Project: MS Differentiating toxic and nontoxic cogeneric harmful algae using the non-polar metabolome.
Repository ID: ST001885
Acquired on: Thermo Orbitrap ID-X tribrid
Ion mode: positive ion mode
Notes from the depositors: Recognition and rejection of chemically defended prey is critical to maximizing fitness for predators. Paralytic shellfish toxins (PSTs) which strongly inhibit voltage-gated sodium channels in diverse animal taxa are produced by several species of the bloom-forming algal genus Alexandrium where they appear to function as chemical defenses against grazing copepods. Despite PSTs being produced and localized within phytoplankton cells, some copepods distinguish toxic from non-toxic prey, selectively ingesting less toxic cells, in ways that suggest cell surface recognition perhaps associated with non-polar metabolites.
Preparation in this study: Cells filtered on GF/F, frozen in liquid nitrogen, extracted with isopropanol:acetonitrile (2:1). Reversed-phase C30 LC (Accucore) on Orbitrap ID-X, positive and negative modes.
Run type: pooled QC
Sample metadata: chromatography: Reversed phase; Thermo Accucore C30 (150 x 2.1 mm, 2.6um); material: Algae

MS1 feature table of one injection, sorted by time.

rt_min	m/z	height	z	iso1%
5.99	916.724	1.0e6	1	70
6.00	972.786	1.6e6	1	66
6.00	888.692	1.4e6	1	53
6.00	893.648	7.1e5	1	50
6.01	660.556	9.4e5	1	51
6.04	629.550	1.2e6	1	45
6.04	951.584	5.9e5	1	77
6.05	1056.276	2.2e6	1	87
6.05	351.253	5.7e5	-	-
6.06	1084.838	8.8e5	1	73
6.07	982.771	7.3e5	1	59
6.08	1022.802	3.3e6	1	71
6.08	614.514	6.6e5	1	41
6.09	938.708	3.1e6	1	69
6.10	966.739	2.3e6	1	69
6.10	943.663	1.5e6	1	59
6.12	892.666	6.0e5	1	52
6.12	1110.833	5.3e5	1	85
6.13	1280.076	1.2e6	1	98
6.13	610.541	7.3e5	1	42
6.15	590.548	8.1e5	1	33
6.17	918.682	8.6e5	1	68
6.18	652.672	2.7e6	1	48
6.18	832.607	1.3e6	1	60
6.18	820.607	6.1e5	1	55
6.18	946.713	5.6e5	1	65
6.19	565.567	4.3e6	1	38
6.19	666.687	2.8e6	1	52
6.19	610.625	9.6e5	1	59
6.19	1404.913	8.0e5	1	81
6.20	970.581	1.9e6	1	33
6.20	636.556	1.4e6	1	41
6.20	989.561	1.3e6	1	74
6.20	907.522	9.3e5	1	65
6.20	1935.154	5.2e5	1	67
6.21	952.724	7.9e5	1	66
6.21	957.679	6.0e5	1	63
6.22	966.572	2.4e6	-	-
6.22	980.755	6.7e5	1	67
6.22	760.609	6.6e5	1	56
6.22	844.703	5.9e5	1	57
6.23	830.687	7.8e5	1	60
6.25	910.713	1.5e6	1	79
6.25	1322.395	1.3e6	1	122
6.25	1066.722	7.4e5	1	64
6.26	1321.375	1.2e6	1	116
6.28	1060.818	8.7e5	1	71
6.28	958.771	5.9e5	1	62
6.29	990.739	7.2e5	1	71
6.29	1074.833	7.1e5	1	72
6.32	925.488	2.1e6	1	68
6.32	946.499	2.0e6	1	23
6.32	959.493	1.5e6	1	73
6.32	712.588	1.4e6	1	45
6.32	1030.603	7.1e5	1	81
6.32	616.509	6.0e5	1	39
6.33	984.786	2.3e6	1	60
6.33	998.802	1.5e6	1	62
6.33	880.703	1.3e6	1	51
6.33	810.625	1.2e6	1	56
6.33	965.481	6.8e5	1	78
6.33	894.718	6.7e5	1	79
6.34	908.755	3.5e6	1	63
6.34	691.527	3.0e6	1	50
6.34	838.677	2.3e6	1	53
6.34	644.561	2.2e6	1	42
6.34	922.771	2.1e6	1	49
6.34	914.708	1.7e6	1	60
6.34	714.603	1.3e6	1	73
6.34	942.739	9.0e5	1	73
6.34	843.632	7.7e5	1	45
6.34	940.723	7.5e5	1	74
6.34	919.664	5.7e5	1	62
6.35	866.708	1.3e6	1	58
6.35	660.556	1.0e6	1	50
6.35	649.517	6.8e5	1	34
6.35	906.718	5.3e5	-	-
6.35	900.729	1.3e6	1	63
6.35	966.739	8.3e5	1	70
6.36	1008.786	1.8e6	1	65
6.36	938.708	1.5e6	1	60
6.36	1022.802	1.1e6	1	74
6.36	747.625	1.0e6	1	53
6.37	480.514	7.7e5	1	37
6.38	1034.802	1.4e6	1	75
6.38	964.724	1.1e6	1	77
6.38	1048.818	9.4e5	1	67
6.38	992.755	6.4e5	1	62
6.39	883.585	1.8e6	1	56
6.39	1022.744	5.4e5	-	-
6.40	906.661	2.5e6	1	66
6.40	1166.787	8.6e5	1	61
6.40	948.708	8.5e5	1	61
6.40	672.593	8.1e5	1	59
6.41	1054.684	2.6e6	1	71
6.41	1068.700	2.0e6	1	81
6.41	866.630	9.8e5	1	49
6.41	970.580	8.6e5	1	46
6.41	989.561	7.4e5	1	67
6.41	842.687	6.0e5	1	50
6.42	1070.823	1.0e6	1	78
6.42	966.572	9.0e5	-	-
6.43	1092.738	2.2e6	1	66
6.43	911.745	6.1e5	1	75
6.44	854.630	1.1e6	1	53
6.44	883.664	8.5e5	1	46
6.44	762.709	7.6e5	1	52
6.44	880.724	6.7e5	1	36
6.44	857.648	6.2e5	1	63
6.44	1157.306	5.5e5	1	109
6.44	948.786	5.4e5	-	-
6.45	859.252	3.4e6	1	75
6.45	697.586	1.3e6	1	46
6.45	852.692	1.0e6	1	53
6.45	720.662	7.0e5	1	50
6.45	746.677	6.2e5	1	39
6.46	1160.003	3.7e6	1	95
6.46	675.604	2.2e6	1	57
6.46	860.272	1.8e6	1	55
6.46	723.601	1.3e6	1	35
6.46	878.708	1.0e6	1	51
6.46	1094.754	9.6e5	1	62
6.46	659.484	6.3e5	-	-
6.46	788.724	5.7e5	1	56
6.46	873.267	5.6e5	1	45
6.46	1380.913	5.5e5	1	110
6.47	586.541	4.4e6	1	39
6.47	701.619	2.7e6	1	61
6.47	371.316	1.6e6	1	23
6.47	872.698	1.1e6	1	59
6.47	551.503	1.1e6	1	44
6.47	1155.047	9.5e5	1	79
6.47	960.786	8.1e5	1	58
6.47	1006.749	5.7e5	-	-
6.47	890.708	1.6e6	1	63
6.47	920.698	8.8e5	1	75
6.47	852.671	5.9e5	-	-
6.47	1066.755	5.6e5	1	75
6.48	577.519	3.6e6	1	40
6.48	1181.063	1.8e6	1	91
6.48	339.289	7.5e5	-	-
6.48	640.588	6.4e5	1	39
6.48	595.530	5.3e5	1	39
6.49	1207.078	2.7e6	1	80
6.49	922.714	2.2e6	1	71
6.49	1010.802	1.3e6	1	53
6.49	916.724	1.0e6	-	-
6.49	904.703	1.0e6	-	-
6.49	1104.063	1.0e6	1	66
6.49	878.687	9.9e5	-	-
6.49	542.514	9.6e5	1	45
6.49	903.690	9.4e5	-	-
6.49	896.698	9.2e5	1	54
6.49	313.274	8.7e5	1	36
6.49	685.499	7.4e5	1	43
6.49	554.598	6.2e5	-	-
6.49	564.644	6.2e5	1	41
6.50	596.645	4.5e6	1	44
6.50	743.559	2.8e6	1	55
6.50	940.723	2.3e6	1	73
6.50	525.488	1.0e6	1	36
6.50	736.609	7.9e5	-	-
6.51	610.661	3.3e6	1	37
6.51	748.567	1.3e6	1	41
6.51	648.593	1.2e6	1	41
6.51	766.635	7.7e5	1	44
6.51	1024.817	6.8e5	1	79
6.51	1157.306	5.7e5	-	-
6.51	688.609	5.7e5	1	29
6.51	612.592	5.5e5	1	37
6.51	570.546	5.2e5	-	-
6.52	638.572	4.0e6	1	50
6.52	535.556	1.4e6	1	30
6.52	1238.049	1.3e6	1	72
6.52	643.527	1.3e6	1	50
6.52	903.563	9.1e5	1	76
6.52	622.661	7.4e5	1	60
6.53	902.687	1.3e6	-	-
6.53	878.687	8.5e5	-	-
6.53	838.677	6.8e5	1	61
6.53	790.656	5.9e5	1	43
6.54	662.572	2.7e6	1	52
6.54	895.621	2.0e6	1	62
6.54	918.698	1.4e6	1	68
6.54	864.692	1.2e6	1	43
6.54	856.703	8.0e5	1	59
6.54	769.574	6.8e5	1	57
6.54	934.770	6.8e5	1	76
6.54	948.786	5.8e5	1	68
6.54	864.671	5.7e5	-	-
6.54	792.614	5.5e5	-	-
6.54	936.728	5.3e5	1	52
6.55	1254.866	1.7e6	1	75
6.55	1395.393	1.2e6	1	126
6.57	1116.771	4.2e6	1	77
6.57	1396.414	1.1e6	1	117
6.57	1355.806	1.0e6	1	70
6.57	1071.329	8.1e5	1	57
6.57	1372.832	7.7e5	1	75
6.57	978.775	5.3e5	1	66
